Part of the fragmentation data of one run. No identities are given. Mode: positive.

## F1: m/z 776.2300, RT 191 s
0-5% | 224.0650 227.0232 283.0316 286.0107 342.9963 344.9793 372.1043 415.0370 445.1227
5-30% | 149.0451 239.0949 268.9782 281.0507 297.0825 300.0618 303.0199 341.0175 356.0715 360.0287 371.1016 373.0818 429.0891
30-100% | 73.0472 91.0575 167.0555 223.0639 225.0432 285.0096 299.0615 355.0702 359.0287

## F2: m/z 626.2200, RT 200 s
0-5% | 149.0453 227.0225 286.0104 341.0197 355.1136
5-30% | 167.0560 268.9795 281.0519 283.0316 297.0836 300.0631 356.0729 371.1015 373.0839 429.0885
30-100% | 73.0472 91.0575 223.0639 225.0431 285.0096 299.0616 355.0703 359.0290

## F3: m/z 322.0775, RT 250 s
0-5% | 71.9104 151.1658 188.1456 215.9723 274.7414 283.7424
5-30% | 281.0523 283.0310 300.0646
30-100% | 299.0617

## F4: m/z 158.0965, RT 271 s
0-5% | 121.8744
5-30% | 102.0915 115.9644 117.9598
30-100% | 158.0965

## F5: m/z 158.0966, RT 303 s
0-5% | 51.8983 103.9168 104.0093 119.0818 142.8671
5-30% | 90.9768
30-100% | 158.0967

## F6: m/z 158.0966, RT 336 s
0-5% | 66.9074
5-30% | 96.0537 102.0911 117.9594
30-100% | 90.9768 158.0965

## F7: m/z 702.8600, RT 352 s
0-5% | 294.9399
5-30% | 362.9281
30-100% | 90.9767 158.9643 226.9516

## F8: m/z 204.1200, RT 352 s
0-5% | 163.0980 187.0984
5-30% | 72.9374 112.9668 122.0713 154.9902
30-100% | 113.9637 131.9743

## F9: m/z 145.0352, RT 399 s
5-30% | 62.9295 84.9598 97.0077 121.9662
30-100% | 122.0193

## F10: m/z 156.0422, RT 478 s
0-5% | 130.0630
5-30% | 74.0969 108.9584 114.9663 115.9641
30-100% | 72.9374 90.9478 113.9638 131.9742 156.0421

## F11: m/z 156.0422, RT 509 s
0-5% | 74.9377
5-30% | 74.0967 90.9477 114.9658 115.9638 130.0627
30-100% | 72.9374 113.9637 131.9743 156.0421

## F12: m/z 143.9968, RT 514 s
0-5% | 78.9975 120.9812
5-30% | 97.0076 102.9702
30-100% | 84.9598 120.0237 122.0193

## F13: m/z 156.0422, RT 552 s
0-5% | 73.9379 114.9665
5-30% | 56.9653 74.0966 90.9477 115.9640 130.0631
30-100% | 72.9374 113.9637 131.9742 156.0421

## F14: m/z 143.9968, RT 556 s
0-5% | 78.9973 102.0131 120.9809
5-30% | 97.0076 102.9703
30-100% | 84.9598 120.0236 122.0192

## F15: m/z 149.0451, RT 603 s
5-30% | 93.0704 107.9507 121.1021
30-100% | 107.0857 121.0285 122.0196 130.0294 130.9672 149.0453

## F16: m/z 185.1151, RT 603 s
0-5% | 64.0536 77.0839 86.0060
5-30% | 61.0108 79.0211 102.9700 120.9650 130.0972 143.9968 162.0072
30-100% | 84.9598 185.1150

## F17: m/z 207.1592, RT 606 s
0-5% | 149.0599
5-30% | 102.9703 125.9863 143.9968
30-100% | 84.9598

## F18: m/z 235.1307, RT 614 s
5-30% | 66.9961 73.0061 78.0994 211.9415
30-100% | 235.1305

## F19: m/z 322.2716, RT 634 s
0-5% | 265.0195 266.9976 276.8520 284.0300
5-30% | 281.0507 283.0295 300.0628 322.2719
30-100% | 299.0616

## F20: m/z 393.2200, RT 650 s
5-30% | 126.9791 307.1352 309.1516 311.1648 387.9355
30-100% | 329.1772 347.1888

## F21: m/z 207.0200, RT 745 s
0-5% | 116.9721 165.9909
5-30% | 133.9747 184.0018
30-100% | 115.9641

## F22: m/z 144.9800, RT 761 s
0-5% | 144.9825
5-30% | 62.9295 103.9556
30-100% | 121.9662

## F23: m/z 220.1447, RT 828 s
0-5% | 72.9375 115.9431 131.9743 155.9746 178.1349
5-30% | 90.9478 113.9640 177.1136 179.9852 220.1440
30-100% | 138.9590 156.9696

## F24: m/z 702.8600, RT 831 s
5-30% | 184.0738 362.9286
30-100% | 90.9767 158.9643 226.9517

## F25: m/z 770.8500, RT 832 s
0-5% | 430.9122
5-30% | 362.9266
30-100% | 90.9766 158.9642 226.9516

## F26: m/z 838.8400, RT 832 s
0-5% | 75.0239
5-30% | 183.8922 185.1614 272.3264 362.9268 749.0121
30-100% | 90.9769 158.9644 226.9519

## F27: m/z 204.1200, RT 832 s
0-5% | 90.9478 163.0979 187.0983
5-30% | 72.9374 112.9668 122.0714 154.9903
30-100% | 113.9638 131.9743

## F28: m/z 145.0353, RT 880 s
0-5% | 62.9295
5-30% | 84.9598 97.0076 121.9662
30-100% | 122.0192

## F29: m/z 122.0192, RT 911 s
0-5% | 60.9869 62.9294 66.9320 71.9521 80.9776 80.9930 93.0699 100.0242 102.9701 104.0087 120.0234
5-30% | 78.9972 84.9598 97.0077 99.0032
30-100% | 122.0193

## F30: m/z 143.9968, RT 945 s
0-5% | 78.9971 120.9813
5-30% | 97.0077 102.9703
30-100% | 84.9598 120.0236 122.0193

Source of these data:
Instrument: Q Exactive
Study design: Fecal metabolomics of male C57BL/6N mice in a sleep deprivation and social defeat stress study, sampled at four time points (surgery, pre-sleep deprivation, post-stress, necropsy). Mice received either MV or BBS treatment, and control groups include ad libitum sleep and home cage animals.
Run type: blank
Method: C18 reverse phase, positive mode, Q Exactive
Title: ONR Primary - Stool
